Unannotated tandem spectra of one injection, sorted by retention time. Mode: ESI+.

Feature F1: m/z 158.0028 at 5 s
55.9349; 55
78.9972; 106
97.0076; 409
106.9919; 493
125.0025; 999
128.9506; 67

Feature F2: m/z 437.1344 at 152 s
131.1178; 53
301.1252; 36
305.1560; 171
319.1358; 133
331.1373; 55
349.1836; 999
350.1864; 60
363.1632; 132
368.8868; 104
375.1630; 83
378.8712; 242
379.1939; 97
396.8820; 71
437.1344; 154

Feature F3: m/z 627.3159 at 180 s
81.0336; 373
84.0807; 441
87.0442; 498
89.0599; 999
133.0869; 531
168.1385; 502
199.8034; 432
305.7352; 443

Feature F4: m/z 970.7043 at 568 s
57.0705; 34
67.0546; 32
73.0287; 32
87.0441; 63
89.0595; 32
95.0855; 36
199.1328; 171
199.1691; 83
215.1277; 86
227.2007; 999
228.2039; 56
255.2318; 422
283.2625; 72

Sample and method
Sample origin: Homo sapiens
MS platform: Q Exactive
Study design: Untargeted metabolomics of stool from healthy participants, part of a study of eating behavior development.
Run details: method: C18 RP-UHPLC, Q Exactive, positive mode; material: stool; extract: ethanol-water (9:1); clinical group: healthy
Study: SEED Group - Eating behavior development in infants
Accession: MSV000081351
